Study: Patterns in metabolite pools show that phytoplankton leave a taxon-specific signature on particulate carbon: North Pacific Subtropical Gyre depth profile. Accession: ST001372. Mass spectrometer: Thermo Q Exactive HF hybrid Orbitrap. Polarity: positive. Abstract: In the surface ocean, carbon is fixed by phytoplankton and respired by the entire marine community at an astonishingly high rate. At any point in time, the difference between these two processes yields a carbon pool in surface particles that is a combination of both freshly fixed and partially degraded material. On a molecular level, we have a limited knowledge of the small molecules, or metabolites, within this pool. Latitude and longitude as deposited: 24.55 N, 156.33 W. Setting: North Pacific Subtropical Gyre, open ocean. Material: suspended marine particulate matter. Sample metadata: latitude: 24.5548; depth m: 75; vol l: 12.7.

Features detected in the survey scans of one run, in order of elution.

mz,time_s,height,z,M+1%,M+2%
325.140,116,5.7e4,-,-,-
237.087,116,4.5e4,-,-,-
221.092,116,4.0e4,-,-,-
159.092,116,8.0e4,-,-,-
130.065,116,5.8e4,-,-,-
142.052,116,5.0e4,-,-,-
203.082,116,4.2e4,-,-,-
249.061,116,3.8e4,-,-,-
127.050,117,1.3e5,-,-,-
214.901,117,4.2e4,-,-,-
171.102,117,4.0e4,-,-,-
227.176,117,3.9e4,-,-,-
180.575,117,3.7e4,-,-,-
136.062,117,3.2e5,-,-,-
110.522,117,7.0e4,-,-,-
142.052,118,4.9e4,-,-,-
110.522,119,5.3e4,-,-,-
216.096,120,1.1e5,-,-,-
180.575,120,4.0e4,-,-,-
173.081,120,3.7e4,-,-,-
343.714,120,4.5e4,-,-,-
136.062,121,2.8e5,-,-,-
193.013,121,6.9e4,-,-,-
142.052,122,4.1e4,-,-,-
127.050,122,1.2e5,-,-,-
141.091,122,1.1e5,-,-,-
118.069,122,5.4e4,-,-,-
136.062,123,2.7e5,-,-,-
123.056,123,1.6e5,-,-,-
123.081,123,4.5e4,-,-,-
110.522,123,4.9e4,-,-,-
303.142,124,3.4e4,-,-,-
110.522,124,5.3e4,-,-,-
150.085,124,3.9e4,-,-,-
317.121,125,2.1e5,1,13,-
340.197,125,7.0e4,-,-,-
356.228,125,6.7e4,-,-,-
157.086,125,3.9e4,-,-,-
312.166,125,3.4e4,-,-,-
377.145,125,3.2e4,-,-,-
349.184,125,2.3e5,1,14,-
327.202,125,1.9e5,1,15,-
372.260,125,1.1e5,-,-,-
328.197,125,8.7e4,-,-,-
333.152,125,3.0e5,1,14,-
344.228,125,2.3e5,1,15,-
203.139,125,4.2e4,-,-,-
295.139,125,3.9e4,-,-,-
136.062,126,2.7e5,-,-,-
171.102,126,3.5e4,-,-,-
311.170,126,6.5e4,-,-,-
275.113,127,1.1e5,-,-,-
315.105,127,4.9e4,-,-,-
298.097,127,4.4e5,1,12,-
127.050,127,1.3e5,-,-,-
314.092,127,1.3e5,-,-,-
227.089,129,3.5e4,-,-,-
136.076,129,6.9e4,-,-,-
118.069,129,4.7e4,-,-,-
363.163,129,4.7e4,-,-,-
358.208,129,4.2e4,-,-,-
227.176,132,6.8e4,-,-,-
173.092,132,6.1e4,-,-,-
265.155,132,3.9e4,-,-,-
217.097,133,3.3e4,-,-,-
136.062,133,4.5e5,-,-,-
269.100,133,3.3e4,-,-,-
127.050,134,1.3e5,-,-,-
171.102,134,3.5e4,-,-,-
338.181,134,4.0e4,-,-,-
229.107,135,6.2e4,-,-,-
149.978,135,6.2e4,-,-,-
142.052,135,4.3e4,-,-,-
271.115,135,2.0e5,1,14,-
249.133,135,5.1e4,-,-,-
294.191,135,4.7e4,-,-,-
266.160,135,4.2e4,-,-,-
176.554,136,1.9e5,-,-,-
277.176,136,6.3e4,-,-,-
235.170,136,5.2e4,-,-,-
228.105,136,4.5e4,-,-,-
371.102,136,3.3e4,-,-,-
142.123,136,3.2e4,-,-,-
142.996,136,7.9e4,-,-,-
228.233,136,7.0e4,-,-,-
255.011,136,5.3e4,-,-,-
187.127,137,9.0e4,-,-,-
186.185,137,6.7e4,-,-,-
99.075,137,4.1e4,-,-,-
137.096,137,3.2e4,-,-,-
142.004,137,1.3e5,-,-,-
279.159,137,5.2e4,-,-,-
216.096,138,2.0e5,-,-,-
245.186,138,1.7e5,-,-,-
110.522,138,6.4e4,-,-,-
167.549,138,3.6e4,-,-,-
180.575,138,3.6e4,-,-,-
237.075,138,3.3e4,-,-,-
213.078,138,3.2e4,-,-,-
214.115,138,7.1e4,-,-,-
213.283,138,6.2e4,-,-,-
214.901,138,6.1e4,-,-,-
213.160,139,3.3e4,-,-,-
177.055,139,3.8e4,-,-,-
241.217,139,3.5e4,-,-,-
171.102,139,3.6e4,-,-,-
109.102,140,8.9e4,-,-,-
109.029,140,2.7e5,-,-,-
147.100,140,2.2e5,-,-,-
111.045,140,2.0e5,-,-,-
141.047,140,1.8e5,-,-,-
132.085,140,1.4e5,-,-,-
145.050,140,1.4e5,-,-,-
103.051,140,1.4e5,-,-,-
115.039,140,8.2e4,-,-,-
129.055,140,7.9e4,-,-,-
117.103,140,6.8e4,-,-,-
141.055,140,4.5e4,-,-,-
113.108,141,3.1e5,-,-,-
100.051,141,5.1e4,-,-,-
142.134,141,3.2e4,-,-,-
118.123,141,3.2e4,-,-,-
166.136,141,1.2e5,-,-,-
226.053,141,9.3e4,-,-,-
299.258,141,3.3e4,-,-,-
197.123,142,7.5e4,-,-,-
161.056,142,5.1e4,-,-,-
110.522,142,5.0e4,-,-,-
163.117,142,4.4e4,-,-,-
139.087,142,4.2e4,-,-,-
180.120,142,4.2e4,-,-,-
154.061,142,3.8e4,-,-,-
134.094,142,3.4e4,-,-,-
113.071,142,3.8e5,-,-,-
181.128,142,1.9e5,-,-,-
164.101,142,9.7e4,-,-,-
186.088,142,9.4e4,-,-,-
164.126,142,6.6e4,-,-,-
133.086,142,5.7e4,-,-,-
123.044,142,3.9e4,-,-,-
99.532,142,3.2e4,-,-,-
100.040,142,2.8e5,-,-,-
118.050,142,1.2e5,-,-,-
295.166,142,5.5e4,-,-,-
118.098,142,3.9e4,-,-,-
171.102,142,3.9e4,-,-,-
141.077,142,3.2e4,-,-,-
216.096,143,1.6e5,-,-,-
188.103,143,8.4e4,-,-,-
180.096,143,5.2e4,-,-,-
142.052,143,4.0e4,-,-,-
146.129,143,5.1e4,-,-,-
116.107,144,1.0e5,-,-,-
211.131,144,6.0e4,-,-,-
118.069,144,5.4e4,-,-,-
134.045,144,1.3e5,-,-,-
153.128,144,5.3e4,-,-,-
180.575,144,4.0e4,-,-,-
134.081,144,3.2e4,-,-,-
197.104,144,2.2e5,-,-,-
171.138,144,2.2e5,-,-,-
189.149,144,1.4e5,-,-,-
151.092,144,5.6e4,-,-,-
98.097,144,3.7e4,-,-,-
119.086,145,4.0e4,-,-,-
171.101,145,3.6e4,-,-,-
177.087,145,4.5e4,-,-,-
136.062,145,2.6e5,-,-,-
174.088,145,6.8e4,-,-,-
347.168,145,6.0e4,-,-,-
171.077,146,4.0e4,-,-,-
265.155,147,8.8e4,-,-,-
190.073,147,4.0e4,-,-,-
135.117,148,5.1e4,-,-,-
110.080,149,3.1e4,-,-,-
186.957,149,7.3e4,-,-,-
158.962,150,3.8e5,-,-,-
148.977,150,1.5e5,-,-,-
176.972,150,8.4e4,-,-,-
152.057,150,5.8e4,-,-,-
171.102,151,3.3e4,-,-,-
110.522,151,6.0e4,-,-,-
216.096,152,1.2e5,-,-,-
118.069,153,5.6e4,-,-,-
245.186,153,1.4e5,-,-,-
214.116,153,5.2e4,-,-,-
295.166,154,7.2e4,-,-,-
290.160,155,1.7e5,1,13,-
216.095,155,1.2e5,-,-,-
171.102,155,3.7e4,-,-,-
115.123,155,3.6e4,-,-,-
206.068,156,4.7e4,-,-,-
271.227,158,4.6e4,-,-,-
359.134,158,3.4e4,-,-,-
110.522,158,5.2e4,-,-,-
115.039,159,4.7e5,-,-,-
117.066,159,4.6e5,-,-,-
102.055,159,4.1e5,-,-,-
130.087,159,3.7e5,-,-,-
141.047,159,3.5e5,-,-,-
123.056,159,3.3e5,-,-,-
113.060,159,3.1e5,-,-,-
110.061,159,2.9e5,-,-,-
447.348,159,2.3e5,1,32,-
126.055,159,2.2e5,-,-,-
104.071,159,2.0e5,-,-,-
98.061,159,1.9e5,-,-,-
96.045,159,1.9e5,-,-,-
151.097,159,1.4e5,-,-,-
124.040,159,1.2e5,-,-,-
112.076,159,1.2e5,-,-,-
141.055,159,1.2e5,-,-,-
101.060,159,1.2e5,-,-,-
112.040,159,1.0e5,-,-,-
114.055,159,1.0e5,-,-,-
155.107,159,9.3e4,-,-,-
128.071,159,9.3e4,-,-,-
97.065,159,9.1e4,-,-,-
123.117,159,8.8e4,-,-,-
97.029,159,8.7e4,-,-,-
143.070,159,8.4e4,-,-,-
115.076,159,8.1e4,-,-,-
125.060,159,6.8e4,-,-,-
157.086,159,6.4e4,-,-,-
171.102,159,6.3e4,-,-,-
155.070,159,5.8e4,-,-,-
169.086,159,5.8e4,-,-,-
153.055,159,5.7e4,-,-,-
144.066,159,5.4e4,-,-,-
96.056,159,4.8e4,-,-,-
135.081,159,4.1e4,-,-,-
153.066,159,3.8e4,-,-,-
169.097,159,3.7e4,-,-,-
132.102,159,3.6e4,-,-,-
181.086,159,3.3e4,-,-,-
144.138,159,3.1e4,-,-,-
107.086,160,4.9e4,-,-,-
370.695,161,9.9e4,-,-,-
109.029,162,3.9e5,-,-,-
99.045,162,2.1e5,-,-,-
133.061,162,1.7e5,-,-,-
145.050,162,1.5e5,-,-,-
129.055,162,1.4e5,-,-,-
115.039,162,1.1e5,-,-,-
126.055,162,9.5e4,-,-,-
102.067,162,6.6e4,-,-,-
151.112,162,3.9e4,-,-,-
113.035,162,3.5e4,-,-,-
162.088,162,3.7e4,-,-,-
399.347,162,3.2e4,-,-,-
143.045,163,4.5e4,-,-,-
238.130,163,4.0e4,-,-,-
326.218,163,7.3e4,-,-,-
303.142,163,1.4e5,1,17,-
281.160,163,1.1e5,-,-,-
298.186,163,7.7e4,-,-,-
287.190,163,3.9e4,-,-,-
100.059,164,3.3e4,-,-,-
110.522,164,6.0e4,-,-,-
339.165,165,4.6e4,-,-,-
361.147,165,1.7e5,-,-,-
171.102,165,3.2e4,-,-,-
384.223,165,8.1e4,-,-,-
444.163,165,6.2e4,-,-,-
356.192,166,1.2e5,-,-,-
213.283,166,4.8e4,-,-,-
214.901,166,4.5e4,-,-,-
170.093,166,2.1e5,-,-,-
172.108,166,2.0e5,-,-,-
145.097,166,1.5e5,-,-,-
388.254,166,8.5e4,-,-,-
149.092,166,7.1e4,-,-,-
371.228,166,5.3e4,-,-,-
209.154,166,3.7e4,-,-,-
416.286,166,3.6e4,-,-,-
167.999,166,3.5e4,-,-,-
623.304,166,3.2e4,-,-,-
110.522,166,8.4e4,-,-,-
183.989,166,4.2e4,-,-,-
116.972,166,3.2e4,-,-,-
393.210,167,3.2e4,-,-,-
229.155,167,3.6e4,-,-,-
400.255,168,3.8e4,-,-,-
295.166,168,3.7e4,-,-,-
110.522,168,6.6e4,-,-,-
372.223,168,5.7e4,-,-,-
189.149,168,4.4e4,-,-,-
159.113,169,4.4e4,-,-,-
190.119,170,3.5e4,-,-,-
91.051,171,8.5e4,-,-,-
116.082,171,1.8e5,-,-,-
174.124,171,7.8e4,-,-,-
104.035,171,7.0e4,-,-,-
255.232,171,5.3e4,-,-,-
284.140,171,3.6e4,-,-,-
377.179,171,8.0e4,-,-,-
355.197,171,5.0e4,-,-,-
365.219,171,3.9e4,-,-,-
171.102,171,3.5e4,-,-,-
146.093,172,7.2e4,-,-,-
214.064,173,5.1e4,-,-,-
216.096,173,1.4e5,-,-,-
402.234,173,3.4e4,-,-,-
313.128,173,3.6e4,-,-,-
384.223,174,6.4e4,-,-,-
361.147,174,1.2e5,-,-,-
214.115,174,4.6e4,-,-,-
110.522,175,5.4e4,-,-,-
141.047,176,2.5e5,1,14,-
127.050,176,2.1e5,-,-,-
111.045,176,2.1e5,-,-,-
109.029,176,2.1e5,-,-,-
145.050,176,1.3e5,-,-,-
129.055,176,8.3e4,-,-,-
339.165,176,4.7e4,-,-,-
169.097,176,3.5e4,-,-,-
153.055,176,3.2e4,-,-,-
356.192,176,7.2e4,-,-,-
168.077,176,6.7e4,-,-,-
321.519,176,4.0e4,3,54,-
216.095,177,1.4e5,-,-,-
128.107,177,4.7e5,-,-,-
113.024,177,3.7e5,-,-,-
210.059,177,2.8e5,-,-,-
231.116,177,1.7e5,-,-,-
169.123,177,1.3e5,-,-,-
90.056,177,1.3e5,-,-,-
153.091,177,1.2e5,-,-,-
159.011,177,9.4e4,-,-,-
115.039,177,9.4e4,-,-,-
171.102,177,7.3e4,-,-,-
259.148,177,6.5e4,-,-,-
197.154,177,5.6e4,-,-,-
118.069,177,5.0e4,-,-,-
141.055,177,4.4e4,-,-,-
134.064,177,3.8e4,-,-,-
185.117,177,3.7e4,-,-,-
213.160,177,3.3e4,-,-,-
165.091,177,3.2e4,-,-,-
159.077,177,7.0e4,-,-,-
214.064,177,5.2e4,-,-,-
111.081,177,5.1e4,-,-,-
182.093,177,4.1e4,-,-,-
294.191,178,5.1e5,1,14,-
99.045,178,2.5e5,-,-,-
266.160,178,2.5e5,1,11,-
106.050,179,1.1e5,-,-,-
110.522,180,5.3e4,-,-,-
175.072,180,5.5e4,-,-,-
151.091,180,4.9e4,-,-,-
169.141,180,3.8e4,-,-,-
208.191,180,1.9e5,1,11,-
107.071,181,2.2e5,-,-,-
120.066,181,4.8e4,-,-,-
120.024,182,6.1e4,-,-,-
180.160,182,3.8e4,-,-,-
110.522,182,7.4e4,-,-,-
151.091,182,7.3e4,-,-,-
243.183,182,6.0e4,-,-,-
150.085,182,2.8e5,-,-,-
196.091,182,2.5e5,1,21,-
216.096,182,1.4e5,-,-,-
109.029,182,1.2e5,-,-,-
218.073,182,8.4e4,-,-,-
289.128,182,7.8e4,-,-,-
92.035,182,5.0e4,-,-,-
171.102,182,4.5e4,-,-,-
812.141,182,4.0e4,-,-,-
129.055,182,3.6e4,-,-,-
359.134,182,3.5e4,-,-,-
142.123,182,3.2e4,-,-,-
101.097,182,3.2e4,-,-,-
166.098,183,8.1e4,-,-,-
185.140,183,6.7e4,-,-,-
118.069,183,4.0e4,-,-,-
183.988,184,3.8e4,-,-,-
104.090,184,3.6e4,-,-,-
316.212,184,3.2e4,-,-,-
95.086,185,1.4e5,-,-,-
110.522,185,8.1e4,-,-,-
214.116,185,4.9e4,-,-,-
99.014,185,4.2e4,-,-,-
163.072,186,1.1e5,-,-,-
143.082,186,1.5e5,-,-,-
229.141,186,5.0e4,-,-,-
222.099,186,6.7e4,-,-,-
110.522,187,1.2e5,-,-,-
183.989,187,6.4e4,-,-,-
99.014,187,6.1e4,-,-,-
170.961,187,3.5e4,-,-,-
457.112,187,4.3e4,-,-,-
216.096,189,1.3e5,-,-,-
111.081,189,4.3e4,-,-,-
439.102,189,1.0e5,-,-,-
118.069,189,4.8e4,-,-,-
114.067,189,4.5e5,-,-,-
214.064,190,5.5e4,-,-,-
171.102,190,3.6e4,-,-,-
140.951,191,3.8e4,-,-,-
159.969,191,4.5e5,-,-,-
